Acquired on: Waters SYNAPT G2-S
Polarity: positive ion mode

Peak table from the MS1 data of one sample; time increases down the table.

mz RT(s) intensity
333.052 891 3.4e2
785.605 891 3.2e2
199.178 891 3.1e2
391.202 891 3.0e2
368.420 892 5.4e2
829.717 892 3.9e2
625.541 892 3.6e2
843.727 892 3.2e2
186.055 892 2.9e2
333.057 892 2.7e2
824.764 893 5.7e2
727.554 893 5.1e2
323.346 893 4.1e2
696.629 893 4.1e2
745.581 893 3.5e2
668.599 893 3.4e2
373.068 893 3.1e2
214.250 893 2.8e2
163.040 893 2.7e2
374.372 893 2.7e2
843.659 894 4.9e2
376.352 894 4.8e2
310.196 894 3.7e2
835.520 894 3.5e2
844.683 894 3.5e2
690.187 894 3.4e2
838.778 894 3.0e2
280.113 895 3.5e2
681.485 895 3.5e2
721.600 895 3.2e2
408.355 895 3.2e2
839.772 895 2.7e2
703.531 896 5.9e2
217.101 896 3.5e2
403.406 896 2.8e2
227.180 896 2.7e2
395.161 897 5.0e2
704.520 897 4.6e2
750.543 897 4.4e2
180.061 897 4.0e2
237.072 897 3.7e2
667.546 897 3.3e2
831.680 898 4.1e2
210.049 898 3.0e2
710.197 898 2.9e2
416.034 899 5.4e2
794.639 899 4.7e2
418.238 899 3.9e2
232.094 899 3.4e2
275.044 899 3.0e2
788.608 899 3.0e2
248.056 899 2.8e2
526.420 900 4.3e2
472.443 900 4.1e2
631.103 900 3.8e2
253.223 900 3.7e2
539.159 901 5.3e2
338.337 901 4.9e2
236.086 901 4.9e2
147.009 901 3.7e2
787.604 901 3.4e2
760.566 901 3.4e2
332.180 901 3.0e2
579.653 902 4.2e2
832.676 902 3.9e2
696.638 902 3.5e2
303.082 902 3.4e2
782.134 902 3.2e2
468.381 902 3.2e2
659.465 902 2.7e2
801.577 903 3.5e2
242.280 903 3.4e2
308.021 903 3.4e2
741.491 903 3.3e2
841.656 903 3.2e2
402.214 903 2.8e2
385.140 905 4.4e2
505.097 905 4.1e2
329.100 905 3.7e2
387.120 905 3.5e2
723.646 905 3.4e2
580.289 905 2.9e2
178.131 906 3.3e2
776.559 906 2.8e2
615.172 907 4.1e2
542.559 907 3.8e2
401.979 907 3.0e2
332.298 907 3.0e2
304.080 907 2.7e2
472.445 908 5.0e2
668.550 908 3.2e2
658.499 908 2.7e2
799.233 909 6.0e2
373.180 909 3.9e2
727.553 909 3.3e2
377.090 910 4.4e2
817.646 910 4.1e2
526.422 910 3.3e2
719.522 910 3.3e2
802.234 910 3.2e2
328.958 910 3.1e2
775.566 910 3.0e2
323.344 911 3.9e2
152.104 911 3.0e2
695.618 912 4.7e2
360.332 912 3.2e2
291.989 912 3.0e2
703.493 912 3.0e2
780.623 913 4.3e2
332.056 913 4.2e2
151.113 913 3.5e2
240.059 913 3.0e2
133.084 913 2.8e2
303.062 914 5.4e2
346.305 914 4.7e2
637.459 914 3.5e2
689.198 914 3.3e2
122.080 914 2.9e2
222.070 914 2.8e2
705.514 914 2.8e2
556.433 915 5.3e2
707.120 915 4.9e2
760.545 915 4.2e2
373.063 915 3.9e2
799.243 915 3.8e2
704.506 915 3.7e2
227.179 915 3.0e2
237.070 915 2.8e2
745.544 916 3.6e2
275.088 916 2.9e2
729.543 917 2.8e2
280.113 918 4.1e2
210.049 918 3.5e2
413.262 918 3.5e2
563.495 918 3.4e2
838.221 919 4.7e2
702.524 919 3.3e2
318.072 921 6.1e2
313.156 921 4.0e2
333.052 921 4.0e2
368.416 921 3.7e2
801.580 921 3.7e2
304.079 921 3.6e2
618.339 921 3.6e2
364.135 921 3.2e2
520.129 921 2.9e2
328.352 921 2.8e2
209.085 922 4.7e2
210.071 922 4.6e2
147.008 922 4.4e2
744.581 922 4.4e2
766.630 922 4.2e2
209.170 922 4.1e2
300.212 922 3.8e2
652.567 922 3.7e2
373.067 922 3.5e2
750.540 922 3.5e2
468.381 922 3.3e2
708.119 922 2.9e2
512.407 923 4.3e2
387.120 923 4.0e2
222.071 923 4.0e2
291.989 923 3.8e2
252.117 923 3.6e2
261.073 923 3.5e2
829.655 923 3.2e2
185.060 923 2.9e2
704.531 924 4.2e2
600.459 924 3.8e2
232.094 924 3.5e2
775.569 924 3.2e2
391.201 924 3.0e2
212.234 925 6.4e2
418.236 925 6.0e2
282.044 925 5.4e2
571.590 925 5.3e2
704.516 925 4.8e2
404.096 925 4.0e2
345.091 925 3.6e2
424.196 926 6.1e2
542.556 926 4.9e2
332.349 926 3.8e2
272.091 926 3.7e2
681.484 926 3.4e2
429.232 926 3.2e2
709.589 926 3.1e2
163.039 926 3.1e2
726.512 926 2.8e2
243.131 927 3.7e2
407.178 927 3.4e2
727.558 927 3.1e2
556.427 927 2.8e2
838.773 927 2.7e2
690.184 928 5.5e2
430.085 928 5.4e2
310.195 928 4.6e2
343.986 928 4.5e2
404.090 928 4.4e2
764.203 928 3.8e2
356.365 928 3.4e2
265.016 928 3.0e2
267.069 928 2.8e2
283.087 929 6.1e2
800.613 929 5.2e2
338.157 929 5.0e2
308.181 929 3.6e2
782.137 929 3.6e2
286.068 929 3.3e2
305.058 929 3.2e2
333.056 929 3.1e2
760.580 929 3.1e2
352.104 929 3.1e2
361.072 929 3.1e2
623.291 929 3.1e2
249.138 929 2.9e2
324.143 930 6.2e2
502.489 930 6.2e2
766.514 930 5.7e2
324.982 930 5.4e2
710.195 930 4.0e2
802.589 930 3.3e2
223.061 930 3.0e2
659.471 930 2.8e2
306.302 931 4.8e2
706.127 931 4.3e2
570.449 931 4.3e2
125.069 931 4.3e2
283.042 931 3.8e2
385.140 931 3.3e2
800.240 932 6.4e2
778.644 932 5.5e2
817.656 932 4.3e2
780.625 932 4.0e2
349.132 932 4.0e2
704.526 932 3.7e2
136.060 932 3.5e2
190.140 932 3.2e2
760.567 932 2.7e2
363.366 933 5.0e2
815.639 933 3.4e2
173.078 933 3.3e2
416.106 933 3.0e2
253.223 934 6.1e2
413.259 934 3.7e2
329.099 934 3.4e2
423.470 934 3.3e2
232.092 934 3.1e2
111.090 934 3.0e2
148.084 934 2.8e2
474.458 935 4.7e2
746.551 935 4.2e2
664.448 935 3.4e2
373.063 935 3.3e2
332.296 935 2.7e2
489.047 937 4.6e2
332.055 937 4.3e2
801.579 937 3.6e2
658.506 937 2.9e2
230.137 938 4.2e2
775.568 938 3.2e2
430.156 938 3.0e2
816.624 938 2.9e2
332.963 938 2.9e2
752.627 939 6.1e2
361.065 939 5.2e2
637.293 939 5.0e2
792.666 939 4.0e2
300.212 939 3.5e2
222.070 940 4.4e2
786.600 940 4.0e2
374.372 940 3.5e2
703.494 940 3.3e2
750.539 941 4.2e2
800.223 941 4.0e2
767.522 941 3.6e2
152.105 941 2.8e2
335.336 942 6.1e2
122.079 942 5.3e2
440.170 942 3.5e2
304.079 942 3.5e2
415.146 943 3.2e2
152.068 944 3.1e2
243.131 945 3.5e2
236.086 946 4.0e2
531.524 946 4.0e2
801.617 946 3.8e2
217.101 946 3.7e2
838.224 946 3.6e2
332.352 946 3.5e2
151.113 946 3.1e2
429.234 946 3.0e2
258.075 946 2.9e2
726.516 946 2.9e2
327.961 946 2.9e2
644.485 946 2.8e2
133.062 947 6.4e2
779.148 947 5.1e2
615.444 947 4.0e2
111.090 947 3.0e2
376.351 948 6.3e2
346.305 948 5.4e2
782.138 948 4.0e2
237.071 948 3.4e2
373.060 948 3.1e2
402.214 949 4.0e2
474.458 950 5.4e2
801.234 950 5.2e2
332.304 950 4.4e2
286.306 950 3.9e2
488.503 953 5.8e2
504.099 953 5.7e2
408.355 953 4.2e2
330.094 953 4.2e2
165.110 953 3.4e2
845.685 953 3.2e2
637.458 954 3.6e2
523.593 954 3.2e2
708.586 955 3.5e2
704.508 955 3.3e2
815.629 955 3.2e2
746.551 955 2.8e2
352.103 956 4.0e2
719.515 956 3.2e2
124.962 956 2.8e2
229.047 956 2.8e2
429.231 957 3.7e2
190.141 957 3.5e2
166.084 958 4.0e2
227.107 958 2.9e2
401.113 958 2.8e2
821.539 958 2.8e2
659.469 958 2.7e2
419.117 958 2.7e2
766.516 959 4.1e2
265.016 959 4.1e2
354.280 959 3.2e2
738.613 960 4.0e2
745.543 960 3.6e2
468.380 960 3.5e2
243.131 960 3.4e2
232.092 960 3.1e2
800.235 961 6.0e2
779.128 961 4.4e2
749.535 961 4.3e2
181.131 961 3.1e2
374.372 961 3.1e2
353.124 961 3.0e2
414.163 961 3.0e2
663.443 962 4.3e2
764.205 962 4.1e2
332.059 962 3.7e2
387.121 962 3.1e2
275.089 962 2.9e2
158.094 962 2.8e2
373.065 963 4.5e2
767.525 963 3.9e2
659.463 963 3.1e2
801.580 963 3.0e2
542.558 965 5.0e2
371.059 965 4.6e2
277.113 965 3.5e2
802.235 965 2.8e2
163.073 966 5.5e2
313.155 966 5.1e2
658.500 966 3.5e2
214.249 966 3.3e2
389.089 966 3.0e2
505.095 967 4.7e2
333.050 967 3.9e2
540.148 967 3.0e2
681.985 967 2.8e2
728.559 967 2.8e2
171.146 968 6.5e2
224.089 968 5.6e2
162.089 968 3.1e2
345.149 968 2.9e2
310.196 969 4.2e2
261.072 969 4.1e2
352.207 969 3.8e2
332.055 969 3.8e2
520.131 969 3.7e2
230.136 969 3.4e2
766.504 969 3.1e2
374.335 969 2.9e2
346.342 970 4.7e2
343.010 970 4.5e2
197.078 970 4.2e2
176.873 970 3.5e2
147.008 970 3.4e2
623.294 970 3.1e2
793.654 970 2.9e2
529.508 971 3.9e2
209.087 971 3.9e2
324.143 971 3.7e2
329.098 971 3.1e2
782.131 972 3.6e2
440.170 972 3.5e2
233.044 972 3.3e2
744.546 973 4.4e2
322.342 973 3.8e2
